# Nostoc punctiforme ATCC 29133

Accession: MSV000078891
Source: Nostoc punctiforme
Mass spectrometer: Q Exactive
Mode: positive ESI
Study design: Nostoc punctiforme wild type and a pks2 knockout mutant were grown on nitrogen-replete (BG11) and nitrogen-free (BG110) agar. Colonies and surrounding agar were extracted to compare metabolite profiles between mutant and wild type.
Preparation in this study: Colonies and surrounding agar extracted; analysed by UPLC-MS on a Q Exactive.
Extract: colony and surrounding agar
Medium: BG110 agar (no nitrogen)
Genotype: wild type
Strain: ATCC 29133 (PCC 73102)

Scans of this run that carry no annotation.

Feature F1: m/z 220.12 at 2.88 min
160.0965 100
161.1002 13
202.1073 4
218.1386 20
220.1174 40

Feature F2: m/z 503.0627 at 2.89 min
135.0027 5
142.9383 100
203.0522 95
204.0557 7
207.0236 24
225.0341 20

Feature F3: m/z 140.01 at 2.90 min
80.9483 9
95.0607 5
95.0858 4
98.9844 100
123.0553 6
138.0548 25
138.0909 5

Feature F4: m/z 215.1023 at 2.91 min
60.0563 7
61.0403 7
70.0657 100
71.0690 4
102.0552 13
112.0758 11
129.0656 4
143.0812 5
155.0099 4
157.0604 26
169.0599 4
169.0967 5
189.0867 7
197.0906 5
215.1014 36

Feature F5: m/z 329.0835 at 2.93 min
97.0287 18
98.9844 100
99.0442 4
116.9946 5
207.0236 9
329.0835 54

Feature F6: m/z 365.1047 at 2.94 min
60.0564 2
70.0656 7
81.0340 1
142.9384 5
160.0966 11
164.9199 16
184.9488 20
185.0407 6
185.0918 6
203.0522 34
204.0560 2
305.0819 1
347.0930 4
363.0867 3
365.1043 100

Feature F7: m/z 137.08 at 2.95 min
55.0550 7
71.0498 100
72.0530 5
83.0496 30
89.0601 7
101.0600 9
119.0703 29

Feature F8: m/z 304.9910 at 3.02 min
62.9823 7
140.9590 5
142.9382 100
146.0919 7
185.0417 14
207.0236 27
288.1180 11

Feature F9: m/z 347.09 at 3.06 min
112.0996 7
142.9382 7
164.9197 4
184.9487 20
185.0416 25
203.0521 100
329.0828 15
347.0942 60

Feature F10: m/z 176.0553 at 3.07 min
61.0404 7
69.0341 14
70.0293 7
84.0449 9
85.0289 37
86.0605 7
87.0445 7
88.0220 8
88.0397 22
97.0287 78
99.0443 10
102.0552 7
112.0395 8
112.0758 8
114.0551 33
115.0391 100
117.0546 8
128.0705 13
130.0497 10
158.0447 7
158.0809 8
176.0553 20

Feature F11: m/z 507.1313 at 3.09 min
185.0416 11
201.0366 20
203.0518 4
301.0886 4
317.0836 9
329.0833 13
347.0930 8
363.0886 100
364.0922 16
461.1252 14
507.1306 60

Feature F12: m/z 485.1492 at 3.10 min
57.0342 4
61.0291 10
69.0341 58
81.0340 9
85.0289 44
91.0393 7
97.0287 67
99.0443 6
103.0391 5
109.0287 9
115.0390 6
127.0390 100
128.0423 7
133.0495 30
145.0493 71
146.0529 5
270.9858 5

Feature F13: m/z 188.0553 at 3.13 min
70.0658 27
72.0449 25
72.0814 100
80.0499 28
81.0339 32
84.0448 23
88.0220 38
96.0446 22
97.0288 33
98.0604 37
99.0444 32
116.0709 18
118.0499 27
124.0392 23
126.0548 44
128.0704 25
142.0495 18
142.0860 26
143.0448 29
144.0654 69
170.0437 21
186.0738 20

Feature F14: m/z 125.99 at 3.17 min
81.0340 5
85.0594 20
85.0764 5
108.0446 100
109.0479 7

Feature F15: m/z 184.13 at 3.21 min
84.9601 24
85.0592 5
100.0760 100
101.0792 8
113.9640 6
125.9864 6
126.0549 4
142.9384 4
143.9964 4
144.0651 11
159.0131 6
167.0310 4
182.0803 4

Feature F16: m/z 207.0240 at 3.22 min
62.9824 100
84.9601 30
102.9703 5
131.0079 18
143.9965 5
149.0230 6
207.0235 42

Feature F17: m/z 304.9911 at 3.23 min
62.9823 7
81.0340 16
142.9383 100
179.0336 6
180.0412 12
185.0418 15
207.0235 27

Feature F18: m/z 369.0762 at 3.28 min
62.9824 29
87.0444 4
91.0577 11
131.0082 7
141.9975 4
164.9195 7
189.0130 7
197.0761 7
207.0235 100
208.0268 7
215.0862 15
265.0491 6
266.0486 5
267.0447 29
285.0085 5
285.0561 6
311.0345 12

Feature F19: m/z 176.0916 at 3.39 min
57.0342 18
69.0341 25
70.0657 16
81.0339 18
85.0288 32
88.0219 38
88.0397 25
88.0761 17
97.0287 47
99.0444 16
101.0599 18
112.0758 53
114.0551 27
115.0390 51
130.0321 30
130.0497 21
130.0861 78
140.0703 35
149.0230 25
151.9371 17
158.0808 43
176.0914 100

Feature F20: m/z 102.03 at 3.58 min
85.0593 5
100.0759 100

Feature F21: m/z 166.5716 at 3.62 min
84.0530 20
84.9601 31
85.0593 23
102.9705 6
113.0218 9
113.0376 15
122.0429 100
123.0404 10
124.0869 18
131.0480 14
150.0545 8

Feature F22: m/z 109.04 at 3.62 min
87.0044 100
89.0227 18
96.0093 20
98.0278 24
107.0409 8

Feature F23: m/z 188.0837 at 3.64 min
113.0376 15
122.0428 100
123.0404 10
131.0480 15
146.0579 7
155.0630 19

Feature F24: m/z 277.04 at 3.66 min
66.0426 13
149.0229 12
183.0068 13
210.0057 8
211.0016 100
212.0023 12
212.9976 5
277.0424 4

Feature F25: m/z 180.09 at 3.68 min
66.0427 12
81.0340 10
98.9845 11
114.0542 32
115.0526 8
129.0479 4
138.0531 48
138.0691 11
139.0515 14
147.0744 100
148.0726 27
178.0858 4

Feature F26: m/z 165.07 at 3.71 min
79.0217 59
81.0175 6
85.0593 65
87.0551 6
113.0375 9
122.0429 100
123.0403 4
124.0869 5
131.0480 23
155.0632 7
163.1227 4

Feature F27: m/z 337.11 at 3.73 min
84.9601 11
85.0594 5
102.9704 5
112.0506 7
169.0108 16
187.0214 100
188.0357 10
205.0320 27
206.0449 15
210.0372 5
254.0748 6

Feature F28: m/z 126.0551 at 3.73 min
67.0172 5
84.9602 6
85.0593 100
111.0316 6
124.0870 4
126.0550 90

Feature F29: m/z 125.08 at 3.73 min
67.0172 4
84.9601 6
85.0593 100
89.0227 10
96.0447 4
98.0279 10
111.0316 7
125.0821 49

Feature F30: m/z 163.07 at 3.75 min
79.0217 93
85.0593 100
119.0242 6
139.9819 11

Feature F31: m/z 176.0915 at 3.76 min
55.0550 4
57.0342 4
70.0657 6
72.0814 16
83.0496 8
84.0812 11
86.0604 4
88.0761 9
96.0447 3
98.0603 12
99.0443 4
101.0600 12
102.0915 6
112.0758 57
113.0790 4
114.0550 4
130.0862 49
131.0896 4
132.0840 11
140.0703 38
158.0808 20
176.0914 100

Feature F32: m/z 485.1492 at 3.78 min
57.0342 5
61.0291 10
69.0341 57
81.0339 9
85.0288 44
91.0394 7
97.0287 68
99.0443 6
103.0391 6
109.0286 8
115.0390 4
127.0389 100
128.0422 8
133.0493 30
145.0493 81
146.0527 6

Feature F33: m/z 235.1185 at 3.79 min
62.0607 4
70.0657 20
72.0814 4
74.0606 2
82.0529 2
84.0449 3
84.0813 3
86.0969 25
87.1001 3
97.0289 2
101.0600 4
102.0551 3
110.0715 27
138.0656 4
142.0861 2
162.1023 9
166.0607 9
170.0807 2
188.0912 2
207.1235 8
217.1089 3
235.1185 100

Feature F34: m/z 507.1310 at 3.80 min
185.0415 9
201.0365 19
203.0522 5
317.0836 9
329.0835 13
347.0943 6
363.0888 100
364.0922 15
461.1255 15
507.1304 53

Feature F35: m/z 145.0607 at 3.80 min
56.0502 4
69.0341 17
81.0340 4
83.0496 6
85.0593 6
99.0556 100
100.0586 5
128.0341 5
145.0605 89

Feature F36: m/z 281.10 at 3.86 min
101.0600 5
137.0456 100
138.0493 5
145.0605 35
149.0231 57
150.0265 10
199.0360 11

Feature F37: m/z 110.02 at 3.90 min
56.9655 22
77.9991 6
79.0183 33
86.0070 5
87.0044 100
88.0045 6
88.0235 22
89.0228 5
96.0096 13

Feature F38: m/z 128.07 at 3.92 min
55.0550 7
68.9977 100
69.0704 5
81.0340 17
81.0703 4
82.0655 5
83.0496 11
83.0859 6
84.0448 7
84.9601 7
85.0593 24
87.0081 11
109.0285 10
111.0442 31
126.0550 10
126.0660 5
128.0705 65

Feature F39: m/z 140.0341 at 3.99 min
110.0600 2
112.0394 36
113.0427 2
122.0236 10
138.0549 2
140.0339 100

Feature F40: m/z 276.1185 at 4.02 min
57.0454 25
70.0658 5
84.0447 5
86.0605 12
87.0444 44
88.0396 58
97.0286 4
98.0604 4
102.0552 4
104.0708 38
125.0708 10
130.0497 7
134.0446 4
138.0548 6
143.0811 14
145.0603 5
163.0385 4
181.0485 7
189.0061 5
207.0165 4
223.0592 20
276.1180 100

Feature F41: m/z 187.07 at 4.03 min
70.0658 5
72.0814 7
84.0448 10
84.9601 6
85.0765 7
88.0219 9
96.0447 7
98.0603 8
113.0710 23
114.0550 28
118.0863 8
126.0549 11
127.0389 16
128.0706 8
129.0182 8
131.0814 7
141.0293 5
141.0653 19
142.0496 100
169.0607 8
170.0441 9
187.0711 19

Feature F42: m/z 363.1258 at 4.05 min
152.0563 57
187.0572 26
189.0064 5
199.0571 5
207.0173 4
217.0676 3
289.0884 4
363.1248 100

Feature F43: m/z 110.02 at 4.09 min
56.9655 22
77.9992 4
79.0183 28
86.0069 4
87.0044 100
88.0047 4
88.0235 31
96.0096 18
97.0098 6

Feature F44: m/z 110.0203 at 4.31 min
56.9655 17
79.0183 25
86.0069 4
87.0044 100
88.0046 5
88.0235 27
96.0096 17
97.0097 4

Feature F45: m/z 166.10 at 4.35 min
84.9601 100
102.9704 22
116.9661 7
120.9808 9
124.0868 34
125.0708 4
125.9860 5
139.9818 7
141.9783 8
143.9964 10
150.0546 7
166.0972 14

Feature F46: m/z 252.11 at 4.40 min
117.0547 5
136.0615 100
137.0662 6
194.1284 14
195.1124 12

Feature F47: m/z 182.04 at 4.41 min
72.9376 14
90.9480 8
98.9845 5
101.9501 7
105.0337 4
111.9685 5
113.9638 100
116.9662 6
131.9741 68
136.0754 10
137.9711 4
139.9817 10
141.9583 32
153.1383 6
154.0495 24
158.9763 5
159.9687 53
164.0701 4
165.0541 6

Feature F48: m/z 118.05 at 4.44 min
56.0502 79
56.9654 4
57.0342 13
58.0658 16
59.0736 14
62.0243 7
69.0340 6
71.0497 15
72.0448 5
72.0813 6
74.0605 100
75.0444 6
91.0545 7
100.0396 8
118.0499 46

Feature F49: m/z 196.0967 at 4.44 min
55.0550 20
59.0498 4
83.0496 20
95.0607 12
96.0447 100
97.0479 5
101.0599 65
113.9637 5
135.0439 4
141.9700 4
150.0910 14
172.9525 4
194.1163 7
196.0963 67

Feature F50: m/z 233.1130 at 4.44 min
70.0657 9
72.0814 100
88.0397 92
101.0599 7
111.0440 7
116.0344 6
118.0863 86
119.0901 6
127.0865 56
129.0545 9
131.0450 6
142.0860 23
151.0388 13
152.0703 77
169.0971 10
170.0807 10
173.0917 27
187.1073 60
188.1100 7
198.0755 22
211.9404 8
231.0829 6

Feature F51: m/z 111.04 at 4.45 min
56.9655 17
77.9991 4
79.0183 26
87.0044 100
88.0044 5
88.0234 24
96.0095 14
97.0098 4

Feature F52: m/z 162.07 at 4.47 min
80.9454 6
84.9601 8
113.9637 6
116.9662 19
137.9864 7
138.9856 9
139.9818 100

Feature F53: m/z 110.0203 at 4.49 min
56.9655 22
79.0183 29
86.0069 4
87.0044 100
88.0045 5
88.0235 32
96.0096 20
97.0098 6

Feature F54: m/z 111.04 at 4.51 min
56.9655 24
79.0183 35
87.0044 100
88.0045 6
88.0235 39
96.0096 17
97.0098 8
98.0279 5

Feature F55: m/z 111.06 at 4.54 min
56.9655 23
79.0184 35
84.0448 4
87.0045 100
88.0046 6
88.0236 35
96.0096 18
97.0098 8
98.0282 4

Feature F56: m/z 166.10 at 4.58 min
84.9601 100
102.9704 17
116.9662 5
120.9808 6
121.0647 5
124.0868 28
125.9861 7
139.9818 6
140.0338 6
141.9783 7
143.9964 9
149.0706 6
166.0972 13

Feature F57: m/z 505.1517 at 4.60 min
203.0521 21
347.0938 100
348.0972 14
505.1499 5

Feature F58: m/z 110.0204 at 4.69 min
56.9655 22
77.9993 6
79.0183 34
86.0068 7
87.0044 100
88.0045 6
88.0235 25
96.0096 13
97.0097 6

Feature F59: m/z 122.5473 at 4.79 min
56.9655 28
70.0131 11
79.0183 100
88.0235 73
96.0447 5
104.0708 4

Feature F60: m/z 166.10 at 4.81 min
84.9601 100
102.9705 24
107.0493 5
116.9662 7
120.9808 12
124.0869 49
125.0708 5
125.9860 5
139.9818 8
141.9785 10
143.9964 10
166.0971 21

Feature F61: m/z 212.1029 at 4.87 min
70.0657 8
86.0968 12
88.0761 8
125.0709 26
131.9741 4
139.0499 5
153.0655 16
195.0760 100
196.0794 14

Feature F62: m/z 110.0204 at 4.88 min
56.9655 17
79.0183 26
86.0068 5
87.0044 100
88.0235 26
96.0096 20
97.0097 5

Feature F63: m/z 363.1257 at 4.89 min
187.1434 4
231.0833 79
232.0868 8
363.1249 100
